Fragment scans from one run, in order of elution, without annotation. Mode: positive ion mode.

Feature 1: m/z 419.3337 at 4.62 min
# Peak m/z|norm. int.
365.3032|100
347.2937|99
383.3147|35
366.3079|28
348.2965|25
135.1171|21
209.1510|20
109.1000|13
149.1311|12
107.0827|12
384.3186|10
330.2895|10
199.1300|10
200.1478|10
121.1016|9
323.6924|9
161.1282|9
199.1693|8
329.2824|8
173.1230|8
238.1877|8
391.7953|8
354.1810|8
383.3812|8
95.0891|8
163.0377|8
235.1705|8
185.1516|7
197.1545|7
119.0845|7
183.1761|7
319.2900|7
127.1089|7
181.1619|7
217.1361|7
165.1347|6

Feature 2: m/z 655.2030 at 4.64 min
# Peak m/z|norm. int.
623.1813|100
624.1855|61
431.1366|46
137.0580|41
520.1598|27
519.1519|25
476.1512|23
531.1352|21
388.1178|18
432.1439|18
536.1650|17
372.1283|17
459.1356|16
403.1425|14
655.1996|14
471.1331|14
625.1856|13
410.1383|13
505.1455|13
386.1060|12
416.1220|12
418.1242|12
417.1206|12
375.1490|12
373.1290|11
477.1554|11
429.1289|11
445.1203|11
521.1633|11
534.1494|11
371.1136|11
618.3828|10
372.6780|10
504.1536|10
332.0910|10
653.1718|10

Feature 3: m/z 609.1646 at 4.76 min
# Peak m/z|norm. int.
473.1487|100
137.0591|98
472.1418|73
441.1210|46
549.1781|45
413.1273|41
474.1517|34
385.1316|33
534.1559|33
389.1277|31
577.1788|31
442.1260|29
417.1224|28
471.1312|27
414.1344|25
416.1146|22
429.1221|21
578.1758|20
535.1549|20
545.1429|19
609.1630|18
430.1248|18
490.1645|18
401.1293|18
550.1859|17
402.1339|16
457.1111|16
444.1453|16
428.1193|14
160.0752|13
418.1243|12
138.0622|12
491.1676|12
506.1617|11
445.1497|11
419.1266|11

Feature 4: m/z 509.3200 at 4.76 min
# Peak m/z|norm. int.
509.3218|100
507.3132|11
263.1981|9
483.2830|8
431.2616|8
467.3402|8
488.6713|8
507.2594|7
239.1105|6
417.1276|5

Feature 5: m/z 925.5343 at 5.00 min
# Peak m/z|norm. int.
437.1939|100
922.0087|37
438.1971|31
923.0211|24
439.1967|10
677.9979|8
312.0692|8
924.0190|8
455.3712|6
257.1148|5
439.2414|4
693.2225|4
439.1346|3

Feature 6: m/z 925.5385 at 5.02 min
# Peak m/z|norm. int.
437.1943|100
922.0060|22
438.1942|21
439.2000|8
923.0131|3
677.9724|3

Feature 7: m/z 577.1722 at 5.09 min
# Peak m/z|norm. int.
577.1743|100
534.1577|73
535.1608|41
549.1781|27
518.1625|18
490.1655|15
506.1619|15
517.1537|14
546.1561|12
389.1292|12
547.1641|8
550.1785|8
519.1616|7
516.1396|7
536.1681|6
491.1693|6
545.1526|6
492.1746|6
521.1891|5
522.1700|5
274.0810|5
488.1496|5
361.1336|5
451.1458|5
403.1452|4
425.1590|4
529.1395|4
415.1551|4
386.1378|4
544.2540|4
478.1667|4
562.1378|3
234.0855|3
551.1961|3
473.1563|3
534.2226|3

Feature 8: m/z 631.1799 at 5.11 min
# Peak m/z|norm. int.
312.0634|100
313.0669|52
631.1874|50
479.0987|12
327.0866|10
330.0773|7
480.0985|5
314.0709|5
326.0723|4
389.1247|4
494.1327|4
123.0838|3
506.1745|3
313.3363|3

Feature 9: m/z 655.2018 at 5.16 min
# Peak m/z|norm. int.
623.1796|100
624.1852|45
137.0584|21
531.1317|13
503.1328|11
519.1493|11
476.1458|11
504.1448|11
475.1428|10
563.1546|9
625.1897|9
417.1231|9
477.1543|9
505.1547|8
431.1361|8
564.1597|7
341.0894|6
532.1360|6
520.1545|5
416.1146|5
235.0950|5
458.1306|5
535.1635|4
433.1493|4
471.1290|4
357.1176|4
397.0962|4
441.1257|4
445.1143|4
389.1198|4
624.2692|4
443.1345|4
547.1641|4
388.1254|4
147.0449|4
502.1320|3

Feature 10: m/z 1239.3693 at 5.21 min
# Peak m/z|norm. int.
631.1837|100
494.1256|48
632.1834|43
495.1294|21
472.1412|20
479.0964|19
577.1767|18
599.1553|17
932.2709|17
1239.3774|15
578.1808|15
473.1562|14
549.1757|11
611.2042|11
933.7563|11
545.1492|11
633.1885|11
569.1454|10
474.1554|10
575.6412|8
552.1234|7
665.1457|7
537.6317|7
558.8729|7
600.1612|7
932.7779|7
589.1305|6
480.1000|6
627.3005|6
601.1475|5
631.2806|5
634.1907|5
502.0869|5
651.1295|5
933.2607|5

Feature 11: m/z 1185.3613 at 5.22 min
# Peak m/z|norm. int.
577.1761|100
549.1819|51
578.1801|45
545.1507|33
550.1798|20
546.1478|17
579.1618|17
521.1807|11
551.1835|11
517.1526|8
490.1614|7
534.1526|6
580.1697|6
518.1602|5
472.1601|4
580.1539|4
581.1678|4
522.1882|4
535.1547|4
547.1527|3
532.1702|3

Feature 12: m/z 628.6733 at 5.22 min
# Peak m/z|norm. int.
479.1003|100
480.1057|30
545.1439|28
494.1236|21
546.1486|17
596.1487|13
599.1603|10
590.1414|8
623.1362|8
584.1051|8
489.1556|7
547.1597|7
574.1362|7
582.6340|7
612.6716|7
304.0977|6
531.0912|6
137.0613|6
515.0812|6
601.1046|6
452.1191|6
496.1235|6
596.6526|6
597.1472|6
519.1667|6
591.1037|6
361.1582|5
600.1414|5
471.1324|5
574.6379|5
583.0891|5
619.1185|5
508.5981|5
539.6610|5
585.1133|5
216.0653|5

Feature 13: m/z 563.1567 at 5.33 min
# Peak m/z|norm. int.
563.1598|100
535.1670|53
507.1689|28
413.1273|20
536.1692|19
479.1707|19
508.1671|17
517.1522|16
492.1748|14
397.1310|14
545.1519|14
389.1289|13
385.1360|13
362.1184|13
477.1585|12
478.1638|12
274.0816|11
519.1713|10
518.1631|10
233.0843|10
505.1606|10
489.1569|10
491.1695|10
506.1668|9
184.0408|8
398.1408|8
390.1266|8
490.1626|8
396.1203|8
262.0807|7
387.1420|7
414.1292|7
429.1247|7
473.1504|7
121.0271|7
204.0821|7

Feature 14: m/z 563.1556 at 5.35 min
# Peak m/z|norm. int.
563.1597|100
535.1638|41
507.1663|36
479.1717|36
414.1277|20
234.0912|19
413.1267|16
385.1313|16
274.0914|15
489.1616|15
491.1719|14
536.1695|13
389.1260|13
537.1679|12
362.1205|12
517.1489|11
545.1521|11
401.1273|11
441.1283|10
372.1262|10
398.1392|10
508.1766|10
518.1553|9
400.1150|9
352.1315|8
390.1111|8
262.0900|8
397.1367|8
480.1797|8
270.0927|8
473.1657|8
416.1322|7
502.1487|7
499.1514|7
442.1201|7
492.1736|7

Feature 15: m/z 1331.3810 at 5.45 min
# Peak m/z|norm. int.
677.1879|100
678.1901|54
1331.3907|19
679.1884|17
680.1882|7
147.0933|7
615.1643|5
480.1115|5
453.1145|5
541.1202|4
631.2299|4

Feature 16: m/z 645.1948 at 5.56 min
# Peak m/z|norm. int.
312.0624|100
645.1990|53
313.0657|27
389.1238|13
314.0742|11
340.1000|9
342.1050|9
472.1308|8
534.1400|7
642.1952|7
583.1367|7
507.1188|7
604.5243|7
545.3400|7
434.1290|6
312.8392|6
419.1306|6
479.1261|6
323.1827|5
416.1063|5
586.3228|5
417.1195|5
341.1074|5
449.1454|5
317.1342|4
418.1223|4
506.1389|4
326.0779|4
476.1462|4

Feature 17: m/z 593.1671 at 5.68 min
# Peak m/z|norm. int.
593.1702|100
477.1618|24
478.1628|23
505.1534|22
506.1613|17
533.1463|15
507.1606|11
534.1477|11
317.1373|10
488.1469|9
419.1355|9
490.1676|9
361.1264|9
385.1307|8
413.1334|8
415.1087|8
447.1343|8
416.1129|8
561.1481|7
479.1617|7
591.3644|7
519.6776|7
223.0848|7
448.1639|7
472.1425|7
427.1047|7
591.4050|6
433.1101|6
562.1265|6
410.3142|6
290.0738|6
412.1077|6
387.1107|6
450.1538|5
476.1634|5
388.1060|5

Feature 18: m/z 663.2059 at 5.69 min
# Peak m/z|norm. int.
631.1857|100
632.1899|60
633.1964|13
616.1573|8
323.3846|7
634.1773|7
516.3596|7
600.1702|6
615.1624|5
457.1922|5
630.8055|5
599.1645|4

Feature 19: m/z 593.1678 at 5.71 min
# Peak m/z|norm. int.
593.1685|100
477.1615|39
505.1533|38
478.1648|30
506.1620|26
533.1481|24
415.1030|24
534.1525|16
121.0284|14
385.1292|14
489.1554|13
137.0577|13
507.1578|12
411.1139|11
479.1570|10
447.1357|9
414.1327|9
504.1389|8
317.1450|8
384.1299|7
413.1286|7
488.1520|7
353.1536|7
419.1363|7
399.1172|7
386.1446|6
535.1466|6
360.1259|6
487.1489|6
205.1587|6
398.1293|6
448.1411|6
476.1389|6
424.1174|6
449.1704|6
451.7579|6

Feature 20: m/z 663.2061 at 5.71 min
# Peak m/z|norm. int.
631.1821|100
632.1853|38
633.1922|10
634.1951|6
443.1576|5
244.1358|5
629.1931|4
501.4508|4
606.1483|4
575.4066|4
95.0868|4
615.1404|4
417.1084|3
623.1764|3
632.3049|3

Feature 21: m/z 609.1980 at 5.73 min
# Peak m/z|norm. int.
534.1589|100
609.2023|92
535.1585|35
472.1399|33
471.1301|25
549.1788|21
518.1639|19
547.1537|16
536.1624|14
550.1806|14
545.1506|13
577.1758|13
401.1230|13
428.1164|13
473.1554|13
546.1594|13
490.1711|12
429.1199|12
137.0574|10
520.1677|9
519.1674|9
533.1570|9
457.1154|8
482.1293|8
491.1766|8
607.1837|7
487.1184|7
399.1140|7
506.1697|7
456.1133|7
445.1434|6
544.1371|6
444.1430|6
400.1130|6
279.1359|6
548.1621|6

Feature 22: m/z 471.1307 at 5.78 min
# Peak m/z|norm. int.
471.1335|100
400.1233|66
428.1162|53
427.1098|51
372.1247|48
399.1108|44
401.1230|39
411.1147|32
371.1140|31
412.1180|21
429.1151|18
373.1288|17
430.1140|16
383.1147|13
456.1108|11
413.1304|10
159.1148|10
355.1284|10
439.1095|10
369.1309|8
241.1983|8
384.1215|8
457.1137|8
441.1161|8
175.1543|7
405.3177|7
339.9941|7
402.1194|7
279.0849|7
261.1887|7
161.1331|7
189.1469|6
163.1108|6
345.1106|6
251.1855|6
343.1240|6

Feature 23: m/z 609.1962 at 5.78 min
# Peak m/z|norm. int.
471.1357|100
472.1401|65
428.1131|34
429.1172|28
473.1421|16
137.0594|15
534.1544|14
401.1310|13
444.1440|11
400.1195|11
609.1934|11
549.1762|8
367.1314|6
458.1124|6
490.1938|6
430.1362|5
445.1492|5
371.0209|5
138.0665|5
386.9758|5
379.1171|5
412.1147|5
518.1710|5
567.3015|5
427.1053|5
457.1077|4
474.1440|4
546.1512|4
577.1600|4
411.1153|3
402.1293|3
456.1090|3
440.1184|3
414.1340|3
550.1948|3
607.3301|3

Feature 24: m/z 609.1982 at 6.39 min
# Peak m/z|norm. int.
609.2019|100
534.1562|93
535.1617|43
549.1799|40
518.1578|27
490.1634|19
546.1618|18
536.1656|14
577.1766|14
550.1902|12
517.1565|10
547.1612|8
519.1672|7
545.1527|6
507.1639|6
440.1122|5
548.1590|5
491.1734|4
578.1808|4
549.2599|4
487.1314|4
551.1854|4
579.1791|4
502.1551|4
506.1599|4
351.0474|3
428.1685|3
432.1915|3
520.1664|3
490.1146|3
396.1321|3

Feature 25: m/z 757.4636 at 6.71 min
# Peak m/z|norm. int.
757.4707|100
432.4849|8
730.9021|8
753.4817|5

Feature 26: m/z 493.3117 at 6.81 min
# Peak m/z|norm. int.
493.3123|100
189.1688|9
177.1656|8
491.3170|6
214.1196|6
329.1719|6
221.1938|6
455.3329|5
121.1004|5
399.1143|4
437.3300|4
331.2960|4

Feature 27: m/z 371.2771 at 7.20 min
# Peak m/z|norm. int.
353.2678|100
354.2699|19
355.2790|14
111.0813|8
107.0838|8
105.0716|7
149.1261|6
304.1546|5
169.1212|5
189.1739|5
251.1679|5
307.2603|4
152.0744|4
222.1110|4
250.0188|4
281.7099|4
369.1892|4
203.0359|4
302.1773|4
289.2486|4
109.1043|4
95.0800|3
121.0993|3
123.1151|3
135.1099|3
119.0862|3
293.2404|3

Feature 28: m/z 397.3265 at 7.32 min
# Peak m/z|norm. int.
397.3282|100
394.3460|14
375.6859|11
394.8149|11
202.9994|8
220.2184|8
228.0820|8
378.0952|7
127.1052|7
107.0830|7
121.1036|7
239.0206|6
395.3350|6
183.1017|5
395.1928|5

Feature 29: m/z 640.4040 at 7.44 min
# Peak m/z|norm. int.
640.4080|100
375.2070|31
437.3257|23
436.3270|22
401.3357|21
281.8974|20
620.7782|19
253.1821|18
208.1821|17
454.3369|17
197.0790|16
455.3399|16

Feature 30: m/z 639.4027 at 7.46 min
# Peak m/z|norm. int.
639.4089|100
436.3275|22
454.3428|16
147.0458|15
409.3540|13
177.1647|12
453.3288|11
435.3270|11
170.0928|9
202.1681|9
411.3095|9
247.1731|8
431.1006|8
410.3127|8
444.1895|8
627.2665|8
455.3477|8
107.0892|8
299.2498|8
409.3053|8
150.1372|7
175.1434|7
263.1458|7
165.0536|6
363.3003|6
187.1527|6
243.1217|6
245.1661|6
203.1700|6
408.3425|5

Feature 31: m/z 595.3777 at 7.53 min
# Peak m/z|norm. int.
595.3826|100
341.9481|5
566.8519|4
581.6833|4
255.1335|4
378.1034|4
246.1695|4
371.1284|4
469.2373|4
484.4734|4
186.0840|4
561.1444|4
200.1015|4
243.1257|4
505.1469|3
301.1427|3
279.1845|3

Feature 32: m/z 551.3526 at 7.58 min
# Peak m/z|norm. int.
551.3556|100
465.2406|5
391.1932|5
287.1465|4
271.1424|4
111.0459|3
500.3918|3
472.2376|3
369.2190|3
303.1414|3
425.2043|2
186.0829|2
156.0746|2
227.1313|2

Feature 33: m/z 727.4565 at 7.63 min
# Peak m/z|norm. int.
727.4590|100
257.1923|7
725.4523|7
694.3610|7
380.2596|7
111.1190|7
157.0889|7
614.1992|7
234.0809|5
691.4004|5
724.4966|4

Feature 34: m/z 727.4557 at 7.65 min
# Peak m/z|norm. int.
727.4615|100
407.3302|9
708.9810|6
152.8604|6
724.4935|6
723.5069|5
389.2716|5
725.4910|5
267.0826|4

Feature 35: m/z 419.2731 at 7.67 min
# Peak m/z|norm. int.
419.2774|100
293.1281|8
268.0928|7
288.8890|6
109.0679|6
397.2067|6
407.2220|6
142.0631|5

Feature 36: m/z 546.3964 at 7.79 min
# Peak m/z|norm. int.
529.3806|100
546.3977|63
121.0653|41
403.2337|35
247.2089|24
165.0932|23
209.1207|22
287.1470|21
177.1142|20
530.3735|19
485.3413|19
186.0896|19
248.2139|18
147.0766|17
331.1673|15
339.8115|14
118.0721|14
518.1698|14
135.1219|13
506.0363|13
285.3311|13
189.0516|12
239.0858|11
291.2334|11
317.2573|11
488.1600|11
221.1366|10
292.2400|9
517.1466|9

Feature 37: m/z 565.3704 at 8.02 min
# Peak m/z|norm. int.
293.1728|100
294.1755|22
565.3726|12
339.7488|5
528.1312|5
327.1847|3

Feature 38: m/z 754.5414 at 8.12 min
# Peak m/z|norm. int.
754.5436|100
176.0949|12
140.0683|9
194.1084|8
177.1047|8
512.3854|7
207.1777|7
554.6350|7
297.2295|5
751.4473|5
308.1367|5
326.1393|5
737.5459|5

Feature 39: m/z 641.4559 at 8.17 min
# Peak m/z|norm. int.
641.4606|100
479.4079|14
380.3126|7
437.3087|6
431.2990|6
639.4111|6
218.1604|5
381.3151|5
313.2120|5
217.1188|5
597.4400|5
477.3988|5
174.1371|5
179.1220|5
481.4137|5
575.6310|5
116.0671|4
185.0424|4
439.3862|4
248.1906|4
437.3471|4
203.1504|4
639.3161|4

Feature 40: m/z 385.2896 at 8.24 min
# Peak m/z|norm. int.
385.2919|100
318.1522|10
145.1053|9
327.0848|7

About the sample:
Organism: Cyanobacteria
MS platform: maXis
Preparation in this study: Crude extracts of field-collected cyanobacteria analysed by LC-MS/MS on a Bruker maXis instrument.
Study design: A crude extract library of field-collected marine cyanobacteria from Panama and the Red Sea, profiled by LC-MS/MS for natural product discovery. Each run is a different field collection, with no designed comparison between groups.
Method: maXis LC-MS/MS
Material: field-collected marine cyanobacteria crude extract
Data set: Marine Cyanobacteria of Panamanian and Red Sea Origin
